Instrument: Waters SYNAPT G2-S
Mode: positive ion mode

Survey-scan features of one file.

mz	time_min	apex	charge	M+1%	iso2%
219.1359	0.16	5.3e2	-	-	-
190.9439	0.16	4.7e2	-	-	-
322.1807	0.16	3.8e2	-	-	-
195.1211	0.17	4.6e2	-	-	-
640.5869	0.17	3.8e2	-	-	-
415.2730	0.17	3.8e2	-	-	-
455.3338	0.17	3.7e2	-	-	-
552.5065	0.17	3.7e2	-	-	-
167.1280	0.21	7.2e2	-	-	-
108.0554	0.23	3.9e2	-	-	-
166.1328	0.24	4.7e2	-	-	-
180.1107	0.24	3.3e2	-	-	-
104.0086	0.31	7.0e3	-	-	-
181.9855	0.31	4.4e3	-	-	-
140.9594	0.31	3.7e3	-	-	-
145.0352	0.31	1.7e3	-	-	-
209.9804	0.31	1.5e3	-	-	-
168.9541	0.31	1.2e3	-	-	-
244.9176	0.31	1.0e3	-	-	-
307.0954	0.33	5.6e3	1	24	-
106.0043	0.33	5.6e3	-	-	-
158.0963	0.33	5.4e3	-	-	-
399.1215	0.33	3.5e3	-	-	-
147.0307	0.33	3.0e3	-	-	-
219.0474	0.33	2.2e3	-	-	-
427.1164	0.33	2.0e3	-	-	-
226.8725	0.33	1.9e3	-	-	-
383.1262	0.33	1.9e3	-	-	-
208.9119	0.33	1.6e3	-	-	-
254.8674	0.33	1.5e3	-	-	-
180.8673	0.33	1.2e3	-	-	-
471.2948	0.36	9.2e3	1	43	-
230.8893	0.36	6.6e3	-	-	-
229.1405	0.36	5.6e3	-	-	-
682.4203	0.36	4.2e3	1	34	-
594.3680	0.36	4.0e3	1	45	-
246.8616	0.36	3.9e3	-	-	-
550.3410	0.36	3.5e3	1	51	-
445.2633	0.36	2.7e3	-	-	-
489.2890	0.36	2.6e3	-	-	-
473.2619	0.36	2.6e3	-	-	-
577.3411	0.36	2.5e3	1	55	-
192.9402	0.36	2.4e3	-	-	-
186.8995	0.36	2.2e3	-	-	-
506.3151	0.36	2.2e3	-	-	-
156.8894	0.36	1.7e3	-	-	-
615.9554	0.36	1.6e3	-	-	-
262.8607	0.36	1.5e3	-	-	-
936.5635	0.36	1.5e3	-	-	-
240.8839	0.36	1.4e3	-	-	-
229.8923	0.36	1.3e3	-	-	-
462.2883	0.36	1.3e3	-	-	-
423.2182	0.36	1.3e3	-	-	-
637.4658	0.36	1.2e3	-	-	-
132.0034	0.36	1.1e3	-	-	-
413.2423	0.38	4.8e5	1	25	6
149.0232	0.38	1.2e5	1	9	-
228.2683	0.38	3.8e4	1	16	-
752.5853	0.38	2.8e4	1	47	13
256.2992	0.38	2.6e4	1	20	-
796.6115	0.38	2.1e4	1	50	16
664.5334	0.38	1.9e4	1	38	9
367.2005	0.38	1.7e4	1	30	-
372.2419	0.38	1.6e4	1	29	-
840.6376	0.38	1.4e4	1	48	15
121.0283	0.38	1.4e4	1	8	-
403.0693	0.38	1.3e4	1	20	10
570.4192	0.38	1.1e4	1	52	-
526.3932	0.38	1.1e4	1	36	-
572.4342	0.38	1.1e4	1	27	-
660.4861	0.38	1.1e4	1	33	-
616.4605	0.38	1.1e4	1	35	-
614.4454	0.38	1.0e4	1	49	-
284.3305	0.38	9.9e3	1	28	-
528.4082	0.38	9.5e3	1	28	-
499.2783	0.38	8.9e3	1	37	-
704.5121	0.38	8.7e3	1	40	-
288.2887	0.38	8.6e3	1	25	-
415.2102	0.38	8.4e3	1	30	-
181.1009	0.38	8.2e3	-	-	-
658.4715	0.38	8.1e3	1	50	-
620.5082	0.38	7.1e3	1	38	-
520.3312	0.38	7.1e3	1	48	-
884.6641	0.38	6.9e3	1	62	23
324.2427	0.38	6.7e3	1	25	-
564.3571	0.38	6.5e3	1	48	-
476.3048	0.38	6.4e3	1	36	-
371.2263	0.38	6.3e3	-	-	-
459.2784	0.38	6.0e3	-	-	-
358.9787	0.38	5.9e3	-	-	-
608.3856	0.38	5.9e3	1	43	-
484.3826	0.38	5.9e3	1	26	-
482.3668	0.38	5.8e3	1	36	-
432.2787	0.38	5.6e3	-	-	-
133.0860	0.38	5.5e3	-	-	-
748.5383	0.38	5.3e3	1	46	-
295.1936	0.38	4.6e3	-	-	-
638.3929	0.38	4.6e3	1	47	-
928.6897	0.38	4.2e3	1	50	-
97.9688	0.38	4.2e3	-	-	-
